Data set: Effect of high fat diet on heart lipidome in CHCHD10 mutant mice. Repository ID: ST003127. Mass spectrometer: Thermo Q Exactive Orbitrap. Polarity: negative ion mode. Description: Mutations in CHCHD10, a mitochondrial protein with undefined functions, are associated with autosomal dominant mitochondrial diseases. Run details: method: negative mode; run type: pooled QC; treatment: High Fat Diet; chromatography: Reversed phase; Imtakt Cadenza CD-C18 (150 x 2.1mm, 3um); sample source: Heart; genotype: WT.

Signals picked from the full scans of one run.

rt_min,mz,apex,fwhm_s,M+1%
10.16,577.3453,1.2e5,9,-
10.18,603.3611,3.6e5,7,-
10.18,433.1131,1.9e5,7,-
10.18,430.1136,1.3e5,7,-
10.18,400.1566,1.3e5,8,-
10.18,431.1123,1.3e5,7,-
10.18,605.3593,1.3e5,8,-
10.19,594.3963,4.0e5,7,45
10.19,510.1540,1.0e5,9,35
10.19,374.1323,6.7e5,9,23
10.19,610.3909,2.2e5,7,-
10.20,427.1145,1.1e5,7,20
10.20,442.1667,1.6e5,8,-
10.21,1023.2248,1.6e5,7,40
10.21,611.3939,1.1e5,6,27
10.21,432.1140,8.8e4,8,-
10.21,255.2331,2.9e5,11,-
10.21,356.1604,1.6e5,7,-
10.21,1040.2151,9.5e4,8,41
10.22,356.1660,1.0e5,11,-
10.28,620.4119,1.2e5,6,-
10.32,950.5258,8.3e4,10,-
10.34,444.0872,1.4e5,9,27
10.35,473.2828,9.7e4,10,31
10.36,297.1530,3.0e5,9,-
10.36,426.1719,1.9e5,11,29
10.36,458.1300,1.9e5,9,-
10.36,729.1788,1.8e5,7,66
10.36,236.1055,1.0e5,25,-
10.37,325.1844,7.6e5,10,-
10.37,311.1688,7.3e5,11,-
10.37,662.4226,5.3e5,7,47
10.37,339.1999,5.3e5,10,22
10.37,459.1290,3.8e5,9,18
10.37,293.1761,3.7e5,27,20
10.37,456.1295,2.6e5,9,-
10.37,453.1304,2.4e5,8,-
10.37,401.1503,2.4e5,11,-
10.37,442.0904,1.8e5,8,21
10.37,366.2265,1.4e5,9,26
10.37,455.1285,1.2e5,9,-
10.37,634.8818,1.1e5,12,-
10.37,403.1472,9.5e4,11,-
10.37,379.1795,8.7e4,8,-
10.37,231.9317,2.9e5,21,-
10.37,457.1283,2.5e5,8,-
10.37,410.1769,1.1e5,17,32
10.37,423.3272,9.7e4,22,-
10.38,443.1340,1.2e5,8,-
10.38,429.1792,1.0e5,10,24
10.38,441.1334,8.6e4,8,-
10.39,326.1878,1.5e5,11,-
10.39,461.1311,1.4e5,9,-
10.39,818.5571,1.1e5,8,-
10.39,242.9435,9.6e4,13,-
10.39,402.1445,3.5e5,10,-
10.39,365.2253,1.6e5,8,-
10.39,265.1480,1.4e5,9,-
10.40,400.1478,9.3e5,11,-
10.40,646.4275,6.0e5,8,48
10.40,468.1822,3.1e5,9,34
10.40,536.1697,1.3e5,11,32
10.40,650.9499,8.7e4,21,-
10.40,440.1345,9.2e4,8,-
10.41,312.1723,1.4e5,11,-
10.46,518.3617,1.2e5,9,31
10.47,560.3338,2.0e5,10,33
10.48,925.5225,4.0e5,12,53
10.49,947.5041,1.0e5,13,55
10.49,577.3248,8.7e4,8,28
10.63,971.5073,1.5e5,11,61
10.64,865.5041,4.0e5,10,56
10.74,407.1895,9.6e4,11,-
10.77,426.1635,1.1e5,10,34
10.82,951.5379,1.5e5,9,-
10.85,947.5043,1.3e5,13,52
10.85,925.5226,5.6e5,12,52
10.85,543.3842,1.7e5,8,-
10.85,581.3572,8.4e4,8,38
10.86,589.3899,2.3e5,9,-
10.86,703.3674,1.2e5,8,50
10.86,952.5411,8.2e4,9,35
10.86,606.3801,6.6e5,9,29
10.87,579.3609,2.1e5,9,38
10.87,730.3859,1.1e5,10,-
10.88,605.3769,3.9e5,10,-
10.89,632.3957,9.0e5,9,35
10.89,615.4055,4.8e5,9,35
10.89,569.3998,2.5e5,9,35
10.89,729.3833,2.2e5,9,-
10.93,767.4880,1.1e5,9,-
11.07,842.5080,1.5e5,9,-
11.09,841.5042,2.8e5,9,-
11.11,911.4623,1.0e5,11,84
11.15,951.5386,1.7e5,10,54
11.22,867.5201,9.0e4,9,54
11.23,926.5263,1.1e5,12,-
11.23,624.4256,1.1e5,9,37
11.24,605.4068,2.2e5,10,-
11.25,658.4118,1.6e5,9,36
11.25,606.4104,8.4e4,10,-
11.26,641.4213,8.5e4,9,-
11.42,817.5037,7.3e5,10,52
11.44,885.4908,8.3e4,11,-
11.46,764.5511,1.6e5,9,50
11.47,945.4885,5.5e5,10,55
11.47,1030.4660,1.1e5,9,-
11.47,1013.4763,1.4e5,10,52
11.85,899.5309,2.1e5,11,50
11.92,793.5037,6.1e5,9,51
11.93,867.5196,2.5e5,10,51
11.96,876.4810,1.6e5,10,55
11.98,604.4625,1.3e5,9,40
12.00,949.5226,1.4e5,11,53
12.08,819.5203,8.9e4,9,56
12.15,880.5151,1.7e5,12,66
12.20,905.5204,1.4e5,10,61
12.28,770.5069,7.1e5,10,30
12.28,837.4911,1.8e5,10,-
12.30,838.4944,9.0e4,10,-
12.33,632.3959,8.7e4,10,-
12.41,843.5195,1.4e5,10,-
12.50,920.4684,1.2e5,11,52
12.51,831.5024,9.0e5,12,-
12.51,853.4844,1.2e5,12,-
12.52,915.4789,1.2e5,11,48
12.53,832.5054,2.6e5,12,26
12.54,852.4807,2.5e5,13,-
12.60,869.5348,1.4e5,10,-
12.60,940.5334,8.2e4,12,-
12.61,872.5458,5.5e5,23,-
12.64,873.5491,2.8e5,14,33
12.64,870.5388,9.0e4,10,-
12.68,404.1601,1.6e5,11,-
12.68,461.1447,1.8e5,8,19
12.68,458.1452,1.3e5,9,-
12.69,402.1635,5.1e5,11,28
12.69,883.5258,3.1e5,9,-
12.69,459.1441,1.2e5,8,-
12.69,950.5105,1.1e5,9,-
12.70,455.1459,1.1e5,8,26
12.71,368.2420,8.4e4,10,-
12.71,383.1897,6.2e5,10,18
12.71,949.5072,2.3e5,9,-
12.71,650.4588,1.7e5,8,48
12.71,470.1979,1.4e5,10,44
12.71,870.5877,1.2e5,10,-
12.71,666.4540,1.1e5,6,47
12.71,460.1456,8.9e4,9,-
12.71,312.1723,8.8e4,13,-
12.72,856.5138,2.7e5,11,-
12.74,283.2643,2.5e5,12,22
12.74,618.4776,2.0e5,10,46
12.75,817.5035,2.1e5,10,53
12.77,806.5351,1.4e5,11,67
12.81,1372.7867,8.7e4,10,-
12.84,1370.7805,2.7e5,11,77
12.84,795.5191,1.8e5,11,60
12.85,855.5044,9.3e4,11,-
12.97,806.4992,4.6e5,15,49
13.03,990.5487,2.4e5,9,-
13.04,1058.5365,8.4e4,8,60
13.05,819.5191,8.0e5,11,53
13.05,939.5516,1.3e5,9,55
13.06,991.5522,1.4e5,9,37
13.06,887.5068,1.1e5,9,47
13.08,832.5127,8.4e4,14,-
13.08,717.4719,9.1e4,9,-
13.09,857.5193,8.2e5,12,50
13.09,925.5220,4.0e5,14,54
13.15,947.5041,9.8e4,14,54
13.16,1169.7078,8.3e4,10,-
13.18,1167.7016,3.4e5,10,68
13.18,643.4368,1.0e5,10,41
13.18,661.4291,9.5e4,11,-
13.19,633.4079,1.1e5,9,-
13.21,798.5300,1.6e5,11,-
13.21,849.5490,5.1e5,12,33
13.22,660.4270,2.6e5,10,-
13.23,916.5332,1.6e5,11,57
13.24,848.5456,9.5e5,11,-
13.24,865.5359,9.8e4,11,-
13.24,908.5393,8.6e4,10,-
13.25,617.4210,1.2e5,11,-
13.26,925.4773,9.2e4,13,59
13.26,634.4112,3.4e5,11,38
13.26,1153.7131,1.6e5,11,-
13.26,907.5366,1.5e5,12,-
13.27,1151.7067,6.0e5,11,-
13.28,607.3923,1.2e5,11,38
13.28,925.9789,9.6e4,12,56
13.28,743.4876,9.5e4,23,-
13.29,1152.7101,4.0e5,11,-
13.30,1219.6935,1.1e5,11,-
13.33,793.5032,1.1e5,12,64
13.34,918.4827,1.4e5,13,18
13.36,917.4802,2.7e5,12,95
13.36,852.4806,1.7e5,10,-
13.36,782.5354,1.2e5,11,-
13.38,785.4966,5.7e5,11,28
13.38,853.4839,9.5e4,10,-
13.39,874.5609,9.8e4,12,-
13.39,869.4719,8.3e4,10,-
13.43,856.5142,1.8e5,12,-
13.44,951.5376,1.6e5,16,51
13.49,821.5348,1.5e5,12,-
13.51,890.5174,2.5e5,12,56
13.51,958.5067,9.1e4,15,-
13.53,839.5197,1.5e5,10,-
13.58,795.5187,8.4e5,11,-
13.58,1177.7218,2.4e5,10,66
13.58,863.5063,9.2e4,9,54
13.58,974.5192,8.6e4,22,-
13.59,1474.8270,2.0e5,12,80
13.59,796.5220,4.1e5,10,32
13.61,841.5352,1.3e5,11,-
13.61,960.5195,8.8e4,11,51
13.62,915.5509,3.4e5,11,50
13.62,930.9891,8.7e4,4,-
13.63,983.5366,1.4e5,12,-
13.64,888.5320,1.8e5,10,61
13.64,904.5116,1.4e5,10,56
13.64,1000.5326,9.2e4,14,-
13.64,1051.5240,8.2e4,9,-
13.65,892.5324,2.8e5,11,45
13.65,652.4563,1.5e5,10,45
13.65,1028.5166,8.3e4,11,-
13.66,966.5478,5.7e5,11,61
13.66,1034.5355,2.1e5,10,-
13.69,1035.5416,1.1e5,10,31
13.69,885.5382,8.4e4,14,15
13.70,969.5317,1.5e5,9,53
13.72,884.5339,3.0e5,16,-
13.72,746.5066,1.4e5,11,-
13.72,557.4573,1.3e5,13,54
13.73,837.4896,2.3e5,10,-
13.73,1017.4938,1.6e5,12,-
13.74,745.5029,2.6e5,12,-
13.74,939.4782,9.6e4,8,-
13.76,966.4952,2.0e5,11,65
13.76,854.4802,1.1e5,12,-
13.76,1018.4967,9.3e4,11,-
13.77,949.5062,4.8e5,11,55
13.77,838.4910,1.0e5,7,-
13.77,1034.4795,8.7e4,7,50
13.80,902.4971,8.4e4,8,-
13.81,834.5082,6.0e5,10,49
13.81,924.5764,4.1e5,12,70
13.82,743.4892,1.6e5,10,-
13.84,719.5349,8.3e5,11,-
13.84,788.5241,1.3e5,14,-
13.84,736.5249,9.3e4,10,-
13.84,721.5413,9.2e4,12,-
13.86,720.5382,3.6e5,11,-
13.86,787.5228,1.5e5,11,-
13.86,722.4981,1.3e5,11,-
13.89,909.5422,1.9e5,11,-
13.90,1177.7219,1.4e5,11,-
13.91,916.5313,3.5e5,18,61
13.92,908.5383,5.7e5,12,-
13.92,838.5189,9.7e4,13,-
13.93,1178.7254,9.4e4,10,57
13.94,984.5194,1.3e5,12,53
13.94,975.5236,1.2e5,12,-
13.97,773.5249,5.5e5,13,-
13.97,839.5057,4.6e5,11,54
13.99,589.4699,1.0e5,12,-
14.00,829.4811,1.4e5,11,38
14.01,856.4953,2.1e5,9,40
14.01,907.4939,1.3e5,11,-
14.01,774.5280,1.1e5,12,-
14.01,760.4926,4.8e5,12,53
14.01,588.4667,2.9e5,13,-
14.04,723.4610,1.5e5,13,-
14.04,877.5404,8.7e4,6,68
14.05,891.4793,9.0e4,10,-
14.06,896.4682,8.3e4,9,71
14.07,828.4804,2.1e5,10,-
14.10,1166.9899,1.1e5,7,-
14.10,1140.4935,8.7e4,5,-
14.11,1078.5227,1.6e5,6,-
14.12,1027.5229,2.3e5,6,55
14.12,1026.5074,1.9e5,9,-
14.12,239.0593,1.1e5,4,-
14.12,1566.9644,1.1e5,41,-
14.12,1095.5102,8.5e4,5,-
14.12,1017.4941,8.2e4,5,-
14.13,1010.5349,7.9e5,20,66
14.13,960.5386,2.6e5,22,47
14.13,813.5382,2.0e5,10,-
14.13,1000.5038,1.1e5,5,-
14.13,800.5358,1.1e5,6,-
14.13,976.5267,1.0e5,5,69
14.13,379.2681,8.4e4,9,-
14.14,798.5287,6.7e5,10,-
14.14,747.5564,2.6e5,11,-
14.14,1020.4920,1.2e5,6,87
14.14,762.5402,1.0e5,8,-
14.14,313.0779,9.1e4,4,-
14.14,1090.4803,8.3e4,3,-
14.15,877.2149,4.2e5,8,87
14.15,932.5197,3.8e5,10,61
14.15,1072.5051,3.0e5,6,50
14.15,748.5126,1.4e5,9,-
14.15,822.5319,1.0e5,3,-
14.15,1088.4776,9.6e4,3,-
14.15,1080.5369,9.0e4,7,-
14.16,959.5354,6.6e5,20,-
14.16,1024.4902,1.6e5,7,-
14.16,894.5587,1.0e5,4,-
14.17,799.5322,4.1e5,8,-
14.17,927.5333,3.9e5,14,31
14.17,988.5380,3.1e5,18,-
14.17,1022.4915,2.3e5,12,-
14.17,994.5192,2.0e5,8,58
14.17,1061.4945,1.3e5,3,-
14.17,1006.5250,1.3e5,4,-
14.17,1575.1077,1.2e5,4,92
14.17,650.9486,1.2e5,3,-
14.18,694.9936,2.1e5,41,-
14.19,1004.5183,5.5e5,17,-
14.19,786.5062,2.1e5,7,54
14.19,782.5339,1.3e5,9,-
14.20,926.5312,7.0e5,13,-
14.20,815.5409,5.2e5,9,-
14.20,874.4908,4.0e5,10,64
14.20,875.4748,3.2e5,13,-
14.20,879.2141,2.9e5,7,52
14.20,218.7675,2.1e5,3,-
14.20,1012.5432,1.7e5,8,-
14.20,218.8933,1.5e5,3,-
14.20,958.5219,6.0e5,15,-
14.21,1015.6394,1.2e5,14,-
14.22,218.5194,1.6e5,5,-
14.23,989.5399,2.2e5,18,69
14.23,1079.5332,1.7e5,10,-
14.23,879.5751,1.4e5,2,-
14.23,875.2495,1.3e5,4,-
14.23,1005.5222,3.6e5,17,-
14.24,816.5469,1.8e5,8,-
14.25,218.6423,3.3e5,13,-
14.26,1023.4905,1.7e5,7,-
14.26,854.4958,1.2e5,8,-
14.27,878.5723,6.4e5,12,-
14.27,873.8811,1.2e5,4,-
14.28,749.5448,1.4e5,4,-
14.29,1021.4993,1.5e5,3,-
14.30,961.5430,1.3e5,4,-
14.31,748.5120,1.4e5,4,-
14.31,1062.4983,1.3e5,4,-
14.31,1078.5220,1.3e5,4,-
14.31,855.4975,9.4e4,4,-
14.32,271.0461,1.0e5,3,-
14.33,734.4762,4.6e5,10,51
14.33,990.5419,8.7e4,9,-
14.34,797.5332,2.0e5,7,-
14.34,1027.5201,1.7e5,8,-
14.35,882.5212,8.9e4,9,-
14.35,988.4810,1.3e5,6,-
14.36,790.5024,1.4e5,4,-
14.36,1020.4896,9.2e4,8,-
14.36,632.4928,1.8e5,7,-
14.36,1061.4862,1.3e5,6,-
14.36,894.5583,1.1e5,5,-
14.36,764.5157,9.9e4,3,-
14.37,795.5153,2.6e5,11,43
14.37,1028.5256,1.2e5,2,-
14.37,1090.4783,9.6e4,3,-
14.38,861.5315,2.3e5,7,-
14.38,915.4784,1.7e5,4,-
14.38,233.1544,1.4e5,30,-
14.38,907.5332,1.2e5,6,-
14.38,216.4969,1.1e5,5,-
14.38,987.4765,1.9e5,8,-
14.38,214.3828,1.0e5,6,-
14.38,1000.5027,9.7e4,2,-
14.39,917.4772,9.9e4,6,-
14.39,312.1721,8.4e4,4,-
14.40,825.5485,8.1e5,23,35
14.40,993.4931,3.1e5,9,-
14.41,808.5062,8.5e4,4,-
14.42,977.4779,1.1e5,4,-
14.42,793.5022,7.8e5,12,51
14.42,942.4957,3.7e5,11,-
14.42,745.5028,1.1e5,8,-
14.42,955.4912,9.9e4,8,-
14.42,221.1541,8.7e4,5,-
14.43,763.5094,1.9e5,16,-
14.43,379.2682,1.1e5,3,-
14.43,944.5012,1.0e5,11,-
14.43,916.4811,9.8e4,8,-
14.44,737.4954,1.1e5,10,-
14.45,1010.4820,1.5e5,9,-
14.46,941.4911,2.8e5,16,-
14.46,943.4957,2.5e5,12,-
14.46,764.5149,1.4e5,4,-
14.46,1213.7426,9.8e4,8,-
14.46,1077.5441,9.5e4,6,-
14.46,309.1702,8.7e4,4,-
14.47,983.4586,2.1e5,10,-
